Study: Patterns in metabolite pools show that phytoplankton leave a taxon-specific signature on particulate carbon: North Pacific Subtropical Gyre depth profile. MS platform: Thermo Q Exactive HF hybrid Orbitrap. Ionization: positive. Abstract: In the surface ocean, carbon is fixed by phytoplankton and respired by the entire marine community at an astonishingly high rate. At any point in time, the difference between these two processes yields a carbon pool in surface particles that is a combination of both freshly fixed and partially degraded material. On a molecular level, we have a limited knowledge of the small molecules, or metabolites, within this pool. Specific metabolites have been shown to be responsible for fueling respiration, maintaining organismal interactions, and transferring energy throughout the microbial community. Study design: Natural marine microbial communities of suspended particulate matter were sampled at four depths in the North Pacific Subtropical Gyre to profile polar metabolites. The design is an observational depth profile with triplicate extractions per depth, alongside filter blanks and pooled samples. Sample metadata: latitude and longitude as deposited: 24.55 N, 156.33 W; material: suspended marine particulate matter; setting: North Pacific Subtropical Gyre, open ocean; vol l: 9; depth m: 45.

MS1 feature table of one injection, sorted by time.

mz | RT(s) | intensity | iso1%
110.522 | 189 | 1.4e5 | -
173.092 | 189 | 6.5e4 | -
216.096 | 189 | 1.3e5 | -
439.102 | 190 | 1.0e5 | -
105.066 | 190 | 4.3e4 | -
130.061 | 190 | 1.3e5 | -
109.029 | 191 | 4.3e5 | -
115.039 | 191 | 1.9e5 | -
145.050 | 191 | 1.8e5 | -
129.055 | 191 | 1.6e5 | -
180.575 | 191 | 3.9e4 | -
216.096 | 192 | 1.4e5 | -
111.541 | 192 | 4.0e4 | -
221.170 | 192 | 9.3e4 | 35
812.141 | 192 | 4.0e4 | -
183.989 | 193 | 4.9e4 | -
143.101 | 193 | 4.3e4 | -
110.522 | 193 | 1.2e5 | -
118.098 | 193 | 5.2e4 | -
113.024 | 193 | 6.1e5 | -
129.055 | 193 | 5.5e5 | -
113.071 | 193 | 5.1e5 | -
99.045 | 193 | 4.6e5 | -
110.061 | 193 | 4.3e5 | -
109.029 | 193 | 4.2e5 | -
113.060 | 193 | 4.0e5 | -
96.045 | 193 | 3.2e5 | -
115.039 | 193 | 3.1e5 | -
130.087 | 193 | 2.4e5 | -
126.055 | 193 | 2.2e5 | -
98.061 | 193 | 2.2e5 | -
141.055 | 193 | 1.9e5 | -
145.050 | 193 | 1.7e5 | -
114.055 | 193 | 1.2e5 | -
128.071 | 193 | 1.1e5 | -
112.040 | 193 | 1.1e5 | -
159.077 | 193 | 8.6e4 | -
155.070 | 193 | 7.6e4 | -
123.044 | 193 | 7.4e4 | -
154.087 | 193 | 6.0e4 | -
139.087 | 193 | 5.4e4 | -
171.102 | 193 | 5.2e4 | -
98.097 | 193 | 5.1e4 | -
138.055 | 193 | 5.0e4 | -
123.081 | 193 | 4.8e4 | -
167.070 | 193 | 4.2e4 | -
137.065 | 193 | 4.0e4 | -
141.102 | 193 | 3.9e4 | -
132.102 | 193 | 3.9e4 | -
102.075 | 194 | 1.1e5 | -
102.067 | 194 | 9.3e4 | -
120.056 | 194 | 4.2e4 | -
96.069 | 194 | 4.0e4 | -
110.522 | 194 | 1.3e5 | -
172.072 | 194 | 6.1e4 | -
115.123 | 194 | 4.9e4 | -
184.108 | 195 | 7.2e4 | -
216.095 | 195 | 1.5e5 | -
334.140 | 195 | 9.7e4 | -
433.532 | 195 | 7.2e4 | -
393.153 | 195 | 4.3e4 | -
163.072 | 196 | 1.3e5 | -
113.108 | 196 | 4.2e5 | -
174.124 | 196 | 8.9e4 | -
156.077 | 196 | 1.9e5 | -
110.522 | 196 | 1.4e5 | -
96.081 | 196 | 1.2e5 | -
168.077 | 197 | 7.7e4 | -
143.045 | 197 | 5.7e4 | -
342.153 | 197 | 4.2e4 | -
100.059 | 197 | 4.5e4 | -
144.113 | 197 | 3.3e5 | -
116.082 | 197 | 2.6e5 | -
146.093 | 197 | 8.6e4 | -
152.082 | 197 | 6.9e4 | -
146.129 | 197 | 5.9e4 | -
186.124 | 197 | 4.9e4 | -
125.071 | 198 | 2.3e5 | -
141.066 | 198 | 9.5e4 | -
183.988 | 198 | 5.2e4 | -
123.044 | 198 | 9.3e4 | -
115.051 | 198 | 4.2e5 | -
132.113 | 198 | 4.9e4 | -
238.130 | 198 | 4.3e4 | -
166.098 | 199 | 9.2e4 | -
139.982 | 199 | 6.2e4 | -
131.045 | 200 | 1.3e5 | -
123.056 | 200 | 6.2e5 | -
109.029 | 200 | 5.0e5 | -
129.055 | 200 | 4.6e5 | -
99.045 | 200 | 3.8e5 | -
145.050 | 200 | 3.7e5 | -
113.024 | 200 | 3.7e5 | -
141.047 | 200 | 3.6e5 | 19
115.087 | 200 | 3.1e5 | -
115.039 | 200 | 3.0e5 | -
126.055 | 200 | 2.1e5 | -
124.040 | 200 | 1.7e5 | -
249.134 | 200 | 1.6e5 | -
141.055 | 200 | 1.5e5 | -
156.113 | 200 | 8.2e4 | -
97.040 | 200 | 7.3e4 | -
97.029 | 200 | 7.2e4 | -
138.055 | 200 | 6.9e4 | -
183.988 | 200 | 6.0e4 | -
171.102 | 200 | 5.9e4 | -
186.076 | 200 | 4.9e4 | -
138.085 | 200 | 4.9e4 | -
140.071 | 200 | 4.7e4 | -
250.051 | 200 | 4.1e4 | -
132.102 | 200 | 4.1e4 | -
177.055 | 200 | 3.9e4 | -
313.129 | 201 | 1.3e5 | -
211.119 | 201 | 5.9e4 | -
353.121 | 202 | 4.2e4 | -
255.086 | 202 | 4.1e4 | -
148.087 | 202 | 4.0e4 | -
139.988 | 202 | 6.4e5 | -
110.009 | 202 | 6.2e5 | -
112.018 | 202 | 5.3e5 | -
208.040 | 202 | 5.1e5 | -
131.974 | 202 | 5.0e5 | -
156.991 | 202 | 5.0e5 | -
184.986 | 202 | 4.5e5 | -
169.046 | 202 | 4.4e5 | -
141.959 | 202 | 4.0e5 | -
218.975 | 202 | 3.9e5 | -
159.969 | 202 | 3.6e5 | -
146.030 | 202 | 3.1e5 | -
116.002 | 202 | 3.0e5 | -
165.068 | 202 | 2.8e5 | -
260.002 | 202 | 2.7e5 | -
150.103 | 202 | 2.5e5 | -
168.565 | 202 | 2.4e5 | -
118.035 | 202 | 2.4e5 | -
262.050 | 202 | 2.3e5 | -
141.984 | 202 | 2.3e5 | -
115.965 | 202 | 2.1e5 | -
99.513 | 202 | 2.1e5 | -
181.072 | 202 | 2.0e5 | -
176.554 | 202 | 2.0e5 | -
128.951 | 202 | 1.9e5 | -
158.986 | 202 | 1.8e5 | -
176.972 | 202 | 1.7e5 | -
186.981 | 202 | 1.7e5 | -
148.977 | 202 | 1.7e5 | -
102.971 | 202 | 1.6e5 | -
167.999 | 202 | 1.6e5 | -
186.957 | 202 | 1.6e5 | -
181.988 | 202 | 1.5e5 | -
169.109 | 202 | 1.3e5 | -
131.534 | 202 | 1.3e5 | -
102.023 | 202 | 1.3e5 | -
114.559 | 202 | 1.3e5 | -
185.024 | 202 | 1.2e5 | -
144.982 | 202 | 1.2e5 | -
171.006 | 202 | 1.1e5 | -
130.967 | 202 | 8.9e4 | -
194.041 | 202 | 8.9e4 | -
114.103 | 202 | 8.6e4 | -
200.973 | 202 | 7.8e4 | -
125.083 | 202 | 7.8e4 | -
170.985 | 202 | 7.5e4 | -
197.993 | 202 | 7.5e4 | -
143.011 | 202 | 6.0e4 | -
146.962 | 202 | 6.0e4 | -
117.960 | 202 | 5.6e4 | -
222.639 | 202 | 5.3e4 | -
91.028 | 202 | 4.8e4 | -
208.575 | 202 | 4.7e4 | -
114.965 | 202 | 4.4e4 | -
200.992 | 202 | 4.1e4 | -
94.546 | 202 | 2.1e5 | -
348.166 | 203 | 4.7e4 | -
145.050 | 203 | 1.5e5 | -
129.055 | 203 | 1.1e5 | -
376.197 | 203 | 5.0e4 | -
171.102 | 204 | 4.0e4 | -
109.077 | 205 | 4.5e5 | -
139.098 | 205 | 3.1e5 | -
169.145 | 205 | 1.7e5 | -
154.098 | 205 | 1.3e5 | -
216.096 | 206 | 1.4e5 | -
181.050 | 206 | 7.1e4 | -
100.051 | 206 | 6.4e4 | -
171.102 | 206 | 5.0e4 | -
167.028 | 206 | 5.3e5 | 7
113.024 | 206 | 2.1e5 | -
118.123 | 206 | 5.5e4 | -
150.025 | 206 | 5.0e4 | -
111.081 | 206 | 4.0e4 | -
163.039 | 207 | 6.1e5 | 10
141.085 | 207 | 5.6e4 | -
244.024 | 207 | 3.9e4 | -
218.975 | 207 | 2.1e5 | -
260.002 | 207 | 1.3e5 | -
210.019 | 207 | 5.4e4 | -
141.047 | 211 | 2.0e5 | -
119.061 | 211 | 1.8e5 | -
113.024 | 211 | 1.7e5 | -
